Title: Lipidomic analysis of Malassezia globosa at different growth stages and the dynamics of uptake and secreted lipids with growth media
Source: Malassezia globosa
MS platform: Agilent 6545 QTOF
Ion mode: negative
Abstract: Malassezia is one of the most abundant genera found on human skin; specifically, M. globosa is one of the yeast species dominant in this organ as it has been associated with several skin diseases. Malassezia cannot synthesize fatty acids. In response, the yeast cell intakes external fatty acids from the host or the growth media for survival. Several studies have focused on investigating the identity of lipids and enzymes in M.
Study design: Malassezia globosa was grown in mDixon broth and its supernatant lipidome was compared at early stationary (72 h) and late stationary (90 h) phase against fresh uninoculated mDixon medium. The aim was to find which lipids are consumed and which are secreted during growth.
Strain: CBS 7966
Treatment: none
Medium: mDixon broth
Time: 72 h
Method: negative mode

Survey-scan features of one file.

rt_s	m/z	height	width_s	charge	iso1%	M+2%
494	174.007	2.8e3	22	-	-	-
499	202.019	4.9e3	63	-	-	-
502	249.021	2.2e3	42	-	-	-
504	233.009	2.6e3	34	-	-	-
507	158.012	9.3e3	65	-	-	-
507	130.000	3.8e3	12	-	-	-
507	175.004	3.6e3	15	-	-	-
509	982.990	3.6e3	64	-	-	-
510	130.996	6.1e3	40	-	-	-
511	232.013	2.3e3	10	-	-	-
511	248.024	2.1e3	18	-	-	-
515	797.169	2.4e3	3	1	69	63
515	488.313	2.4e3	21	-	-	-
518	515.323	3.0e3	8	-	-	-
520	443.283	3.4e3	5	1	37	-
520	325.186	3.9e3	4	1	24	-
520	465.343	2.8e3	3	1	41	-
520	149.009	2.7e3	4	-	-	-
521	165.041	9.7e3	3	1	16	-
521	479.358	5.3e3	3	1	39	19
521	745.613	5.1e3	3	1	45	15
521	313.079	4.0e3	3	-	-	-
521	239.060	4.0e3	3	1	19	13
521	339.201	3.1e3	4	1	22	-
521	293.178	2.5e3	4	-	-	-
521	283.266	9.4e4	3	1	20	2
521	311.170	3.3e3	5	-	-	-
521	459.328	3.1e3	4	-	-	-
521	223.029	2.8e3	4	-	-	-
521	505.334	2.1e3	3	1	35	-
522	417.323	2.9e3	4	-	-	-
522	442.286	2.5e3	5	-	-	-
525	129.021	2.2e3	7	-	-	-
527	132.867	2.8e3	8	-	-	-
527	982.989	2.9e3	6	1	33	-
527	202.019	3.6e3	9	-	-	-
528	203.016	4.4e3	8	-	-	-
529	174.007	3.1e3	7	-	-	-
529	175.004	2.8e3	8	-	-	-
529	233.009	2.2e3	7	-	-	-
532	165.041	3.0e3	4	-	-	-
532	479.359	3.7e3	4	1	43	-
532	311.169	2.6e3	5	1	26	-
533	417.323	2.6e3	5	-	-	-
533	139.007	2.2e3	3	-	-	-
538	133.010	2.1e3	6	-	-	-
539	182.988	2.1e3	3	-	-	-
544	201.023	2.4e3	4	-	-	-
545	249.021	2.3e3	9	-	-	-
547	134.865	2.8e3	46	-	-	-
547	248.025	2.3e3	5	-	-	-
554	123.902	2.1e3	8	-	-	-
554	170.833	2.3e3	5	-	-	-
557	783.171	4.5e3	5	1	62	45
579	165.041	2.6e3	4	-	-	-
580	871.187	2.7e3	4	1	83	51
581	239.060	3.1e3	4	1	26	-
608	645.511	2.4e3	4	-	-	-
608	129.021	2.1e3	2	-	-	-
620	671.527	2.4e3	4	1	36	-
632	856.193	2.7e3	4	-	-	-
633	857.190	5.7e3	5	1	72	-
633	885.203	2.3e3	4	1	75	-
651	223.028	2.2e3	4	-	-	-
652	239.060	4.3e3	5	-	-	-
652	945.206	2.8e3	4	1	73	66
663	219.029	2.2e3	6	-	-	-
667	147.008	2.8e3	5	-	-	-
670	201.023	2.5e3	6	-	-	-
672	232.012	2.6e3	5	-	-	-
673	129.021	2.5e3	6	-	-	-
677	531.318	2.1e3	39	-	-	-
680	955.971	2.1e3	23	-	-	-
683	202.019	5.1e3	206	-	-	-
699	186.007	2.9e3	2	-	-	-
702	653.517	2.3e3	4	1	45	26
708	982.990	3.4e3	174	-	-	-
709	730.622	4.5e3	8	1	29	-
711	729.619	7.6e3	9	-	-	-
713	931.211	6.2e3	5	1	84	65
713	930.213	2.9e3	5	-	-	-
713	709.651	2.3e3	8	1	48	-
714	959.223	2.3e3	5	1	89	84
717	489.315	2.1e3	24	-	-	-
720	579.501	2.2e3	4	-	-	-
726	313.079	2.6e3	5	-	-	-
727	1019.225	2.9e3	4	1	79	87
727	239.060	3.6e3	4	1	21	-
739	249.021	2.1e3	10	-	-	-
745	982.990	3.9e3	152	-	-	-
747	132.867	2.4e3	11	-	-	-
758	201.023	2.4e3	30	-	-	-
759	133.009	2.6e3	2	-	-	-
764	489.315	2.1e3	33	-	-	-
765	629.517	1.3e4	5	1	47	13
775	655.533	8.2e3	5	1	48	18
783	1175.779	9.8e3	5	-	-	-
784	1176.783	8.1e3	5	1	43	14
785	129.021	2.3e3	3	-	-	-
794	1005.228	6.1e3	5	1	92	73
794	1033.241	2.3e3	5	-	-	-
795	1004.231	2.6e3	5	-	-	-
800	190.019	2.2e3	5	-	-	-
801	165.041	3.8e3	5	-	-	-
802	1093.244	3.1e3	5	1	99	75
802	313.079	2.5e3	5	-	-	-
813	489.315	2.2e3	37	-	-	-
820	129.021	2.7e3	2	-	-	-
824	743.140	2.0e3	5	-	-	-
832	1027.869	7.4e3	5	1	66	31
833	133.010	2.8e3	6	-	-	-
835	174.024	2.0e3	7	-	-	-
846	1034.991	1.9e4	189	-	-	-
851	607.460	3.0e3	7	-	-	-
864	132.923	2.3e3	4	-	-	-
872	1078.249	2.8e3	5	-	-	-
873	1079.248	6.8e3	5	1	96	79
873	1108.260	2.3e3	5	1	83	-
873	165.041	5.1e3	4	-	-	-
873	239.060	4.9e3	4	-	-	-
873	223.028	2.6e3	5	-	-	-
874	1167.263	4.1e3	5	1	103	95
906	204.018	4.9e3	38	-	-	-
907	205.014	6.4e3	508	-	-	-
907	130.996	9.9e3	320	-	-	-
908	186.007	2.7e3	8	-	-	-
909	157.015	4.2e3	35	-	-	-
909	133.009	2.7e3	19	-	-	-
909	187.003	2.9e3	21	-	-	-
909	293.179	2.4e3	10	-	-	-
909	339.201	2.4e3	9	-	-	-
909	311.170	2.0e3	10	-	-	-
910	175.003	4.2e3	254	-	-	-
910	325.185	3.2e3	9	-	-	-
910	146.012	2.3e3	8	-	-	-
910	130.017	6.7e3	265	-	-	-
910	131.014	8.5e3	489	-	-	-
910	233.009	3.2e3	12	-	-	-
911	232.013	2.3e3	10	-	-	-
911	203.016	5.3e3	60	-	-	-
912	158.012	1.2e4	525	-	-	-
913	159.009	1.5e4	528	-	-	-
914	113.003	2.1e3	9	-	-	-
916	174.007	3.6e3	72	-	-	-
917	129.021	2.3e3	20	-	-	-
919	103.002	2.7e3	6	-	-	-
921	249.021	2.3e3	15	-	-	-
924	149.005	2.1e3	2	-	-	-
933	248.024	2.4e3	2	-	-	-
936	875.147	2.1e3	5	1	77	-
938	967.003	1.7e4	99	-	-	-
939	223.028	3.3e3	5	-	-	-
939	313.080	2.7e3	4	-	-	-
940	239.060	5.7e3	5	1	22	13
940	1241.283	4.1e3	4	1	108	101
940	165.041	3.9e3	3	-	-	-
945	1153.266	6.4e3	5	1	101	92
945	1181.278	2.2e3	4	1	97	99
946	1152.269	3.0e3	5	-	-	-
951	657.394	2.3e3	6	1	54	-
969	147.009	2.9e3	2	-	-	-
975	982.990	2.8e3	72	-	-	-
990	529.465	6.2e3	7	-	-	-
990	451.294	2.4e3	9	-	-	-
991	339.201	2.8e3	14	-	-	-
991	530.468	2.5e3	5	1	31	-
992	489.315	4.3e3	175	1	27	-
993	1217.135	2.3e3	5	1	108	-
999	727.502	2.8e3	6	-	-	-
999	657.515	2.1e3	6	-	-	-
1000	966.001	8.0e4	99	-	-	-
1001	313.080	5.8e3	5	-	-	-
1001	165.041	5.5e3	5	-	-	-
1001	223.029	3.5e3	5	1	24	-
1001	239.060	7.3e3	4	1	24	14
1001	1315.302	4.8e3	4	1	101	95
1011	460.315	2.8e3	75	-	-	-
1012	1229.285	7.1e3	5	1	62	45
1013	1227.285	7.6e3	4	1	106	-
1013	1226.288	2.7e3	4	-	-	-
1016	132.013	2.3e3	6	-	-	-
1016	531.318	3.4e3	123	-	-	-
1022	968.005	3.7e3	111	-	-	-
1024	514.326	5.6e3	165	-	-	-
1026	530.321	2.5e3	47	-	-	-
1028	713.623	2.9e3	7	-	-	-
1029	515.323	7.8e3	173	-	-	-
1032	113.003	2.0e3	3	-	-	-
1033	982.990	2.0e3	36	-	-	-
1039	104.997	3.0e3	24	-	-	-
1042	129.021	2.4e3	2	-	-	-
1048	143.901	3.3e3	12	-	-	-
1048	473.312	2.3e3	9	-	-	-
1049	516.325	3.4e3	102	-	-	-
1052	201.023	2.2e3	3	-	-	-
1054	130.000	6.0e3	194	-	-	-
1056	165.041	7.1e3	5	-	-	-
1056	239.060	6.2e3	5	1	19	18
1056	429.304	2.1e3	7	-	-	-
1057	313.080	5.4e3	5	1	31	21
1057	1389.320	3.9e3	4	1	115	-
1057	223.029	3.7e3	6	-	-	-
1058	1393.320	2.2e3	5	-	-	-
1072	1300.306	2.6e3	5	-	-	-
1072	1233.316	2.1e3	4	1	78	-
1073	1232.316	2.4e3	4	-	-	-
1073	1301.304	6.6e3	5	1	110	105
1083	103.002	3.7e3	4	-	-	-
1086	129.021	2.1e3	2	-	-	-
1087	754.536	2.5e3	6	-	-	-
1087	685.546	4.1e3	6	1	43	15
1088	755.533	5.2e3	5	1	39	-
1094	119.036	4.2e3	11	-	-	-
1095	1011.874	3.2e3	5	-	-	-
1097	1012.877	2.3e3	5	1	38	-
1102	461.311	4.2e3	133	-	-	-
1102	104.997	2.7e3	13	-	-	-
1102	113.003	2.3e3	3	-	-	-
1103	337.206	2.1e3	11	-	-	-
1107	239.060	9.4e3	4	-	-	-
1107	223.029	4.8e3	5	-	-	-
1108	313.079	4.7e3	4	1	26	-
1108	166.041	2.3e3	3	-	-	-
1108	165.041	8.2e3	5	-	-	-
1108	1463.339	4.0e3	4	1	118	-
1109	1465.339	4.7e3	4	1	78	-
1109	240.060	2.4e3	4	-	-	-
1121	104.001	2.0e3	2	-	-	-
1122	1219.136	2.2e3	9	-	-	-
1128	1375.323	1.0e4	4	1	109	103
1128	187.004	2.0e3	6	-	-	-
1128	1374.325	3.2e3	4	-	-	-
1135	1012.878	2.6e3	6	1	47	-
1136	1011.874	3.4e3	7	-	-	-
1143	1217.136	2.8e3	7	1	116	-
1144	1220.135	2.7e3	7	1	72	44
1153	223.029	5.3e3	4	-	-	-
1154	1537.358	3.4e3	4	1	114	-
1154	165.041	6.7e3	5	1	12	10
1154	313.079	5.3e3	5	1	33	-
1155	239.060	1.2e4	5	1	23	-
1159	202.019	2.4e3	3	-	-	-
1163	1160.168	3.0e3	8	-	-	-
1164	1158.169	5.2e3	6	1	90	-
1164	1157.169	4.3e3	5	-	-	-
1164	157.015	2.2e3	20	-	-	-
1165	1161.167	2.3e3	6	1	64	-
1165	104.997	2.3e3	14	-	-	-
1170	783.565	4.5e3	6	-	-	-
1170	713.578	3.3e3	6	-	-	-
1172	460.315	2.8e3	39	-	-	-
1173	1161.168	2.1e3	7	-	-	-
1176	1450.342	6.5e3	4	1	109	-
1176	1453.340	3.1e3	5	1	62	-
1176	1381.352	2.2e3	4	1	59	49
1177	132.923	2.9e3	15	-	-	-
1177	1449.342	5.2e3	5	-	-	-
1182	1419.294	2.2e3	5	1	112	-
1183	233.009	2.2e3	8	-	-	-
1183	187.003	2.3e3	6	-	-	-
1183	204.997	2.2e3	7	-	-	-
1195	239.060	9.0e3	5	1	21	15
1195	313.079	6.2e3	5	1	29	-
1195	223.029	4.3e3	5	-	-	-
1195	460.315	2.1e3	41	-	-	-
1196	1611.378	2.8e3	5	1	136	-
1196	165.041	6.8e3	5	-	-	-
1201	311.170	3.7e3	156	-	-	-
1205	325.185	4.7e3	171	-	-	-
1210	103.002	3.0e3	14	-	-	-
1212	485.316	3.4e3	27	-	-	-
1217	461.311	4.2e3	44	-	-	-
1217	143.901	2.3e3	22	-	-	-
1218	104.997	2.0e3	40	-	-	-
1219	339.201	3.4e3	155	-	-	-
1220	175.004	2.1e3	7	-	-	-
1221	1522.363	2.0e3	4	-	-	-
1221	1523.360	5.0e3	4	1	127	-
1226	516.324	2.5e3	45	-	-	-
1228	1382.317	2.1e3	5	1	64	51
1228	1379.318	2.1e3	5	1	119	-
1229	1381.319	2.5e3	6	-	-	-
1233	945.697	3.4e3	4	-	-	-
1234	223.029	5.1e3	5	-	-	-
1234	165.041	9.0e3	4	-	-	-
1234	239.060	8.2e3	4	1	26	14
1234	313.079	5.8e3	4	-	-	-
1234	1685.396	3.7e3	4	1	139	-
1234	187.003	2.2e3	9	-	-	-
1234	946.198	4.6e3	3	2	67	-
1234	149.009	2.4e3	3	-	-	-
1234	314.080	2.1e3	4	-	-	-
1236	204.997	3.6e3	6	-	-	-
1236	219.050	2.7e3	8	-	-	-
1261	1597.380	5.3e3	4	1	124	-
1262	175.004	2.1e3	2	-	-	-
1263	103.002	3.0e3	32	-	-	-
1265	133.009	2.3e3	3	-	-	-
1268	515.323	4.7e3	39	-	-	-
1268	143.901	2.3e3	22	-	-	-
1268	223.029	5.0e3	5	-	-	-
1269	1759.416	2.3e3	5	1	133	-
1269	239.060	8.8e3	5	1	19	14
1269	165.041	8.5e3	4	-	-	-
1269	313.079	5.0e3	4	1	35	-
1269	1453.336	2.3e3	5	1	138	-
1271	461.311	3.8e3	39	-	-	-
1273	488.313	1.3e4	43	-	-	-
1275	531.318	2.3e3	24	-	-	-
1280	219.049	3.3e3	9	-	-	-
1280	187.003	2.3e3	8	-	-	-
1281	218.053	2.1e3	9	-	-	-
1281	105.017	2.6e3	7	-	-	-
1281	186.007	2.1e3	8	-	-	-
1281	457.300	7.8e3	3	1	32	-
1281	657.394	7.3e3	3	1	49	13
1281	459.315	4.1e3	4	-	-	-
1281	445.318	3.6e3	6	1	39	61
1281	761.600	3.2e3	4	1	66	38
1281	204.000	2.8e3	7	-	-	-
1281	416.325	2.4e3	4	-	-	-
1281	145.048	2.2e3	6	-	-	-
1282	429.268	4.8e3	4	1	26	-
1282	565.380	3.0e3	4	1	58	30
1282	527.447	2.1e3	3	1	35	-
1282	313.219	2.0e3	3	-	-	-
1282	204.997	5.1e3	6	-	-	-
1282	165.041	2.5e3	5	-	-	-
1282	417.323	4.9e3	6	-	-	-
1283	233.009	2.7e3	9	-	-	-
1283	291.052	2.1e3	5	-	-	-
1284	232.012	2.1e3	6	-	-	-
1298	1671.400	5.5e3	4	1	132	-
1299	452.296	2.3e3	4	-	-	-
1300	239.060	9.1e3	4	1	23	-
1300	165.041	6.5e3	4	1	13	-
1301	313.079	5.0e3	4	1	28	21
1301	1833.435	2.4e3	4	1	128	-
1301	223.028	4.8e3	4	1	16	15
1308	1527.354	2.1e3	5	1	143	-
1308	1644.349	2.0e3	5	1	77	-
1309	143.901	2.3e3	12	-	-	-
1310	514.325	2.7e3	35	-	-	-
1311	471.382	2.3e3	17	-	-	-
1313	515.323	4.3e3	36	-	-	-
1315	489.314	4.9e3	35	1	33	-
1316	337.206	2.1e3	7	-	-	-
1322	453.291	2.1e3	5	-	-	-
1323	459.315	5.6e3	7	-	-	-
1323	218.053	3.2e3	7	-	-	-
1323	566.383	2.5e3	5	-	-	-
1323	429.269	9.4e3	5	1	27	-
1323	204.997	6.7e3	6	1	10	-
1323	428.272	3.1e3	4	-	-	-
1323	187.004	2.6e3	17	-	-	-
1323	233.009	2.6e3	8	-	-	-
1323	418.326	2.2e3	4	-	-	-
1323	659.401	2.2e3	5	-	-	-
1324	457.300	1.9e4	5	1	24	-
1324	456.303	4.5e3	5	-	-	-
1324	445.318	4.3e3	8	-	-	-
1324	291.051	3.2e3	6	-	-	-
1324	204.001	3.0e3	8	-	-	-
1324	105.017	2.8e3	7	-	-	-
1324	290.055	2.5e3	4	-	-	-
1324	297.048	2.4e3	5	-	-	-
1324	1528.356	2.3e3	4	1	93	87
1324	223.029	4.0e3	6	-	-	-
1324	657.395	2.0e4	5	1	48	-
1324	761.601	6.1e3	6	1	63	31
1324	501.363	2.7e3	5	1	44	-
1324	473.314	6.3e3	13	1	38	16
1324	115.002	2.1e3	5	-	-	-
1325	417.323	5.3e3	8	-	-	-
1325	219.049	5.3e3	8	-	-	-
1325	565.380	5.0e3	5	-	-	-
1325	415.310	2.3e3	5	-	-	-
1325	416.325	2.3e3	9	-	-	-
1330	165.041	5.5e3	5	-	-	-
1331	239.060	7.4e3	5	1	21	-
1331	313.079	4.6e3	5	1	30	-
1331	1909.454	3.4e3	4	1	73	68
1331	1745.417	5.1e3	4	1	144	-
1332	1908.453	2.9e3	5	-	-	-
1343	514.326	2.8e3	32	-	-	-
1344	1601.375	2.1e3	5	1	144	-
1348	488.313	1.5e4	31	-	-	-
1350	515.323	4.5e3	28	-	-	-
1353	531.318	2.0e3	23	-	-	-
1353	516.324	2.1e3	10	-	-	-
1355	486.313	2.2e4	31	-	-	-
1360	239.060	1.0e4	6	-	-	-
1360	240.061	2.8e3	4	-	-	-
1360	165.041	8.5e3	7	-	-	-
1360	415.319	2.3e3	6	-	-	-
1360	313.079	6.8e3	6	-	-	-
1360	314.080	2.5e3	5	-	-	-
1361	223.029	7.9e3	6	-	-	-
1361	658.398	9.6e3	7	1	26	-
1361	429.268	8.9e3	7	1	29	-
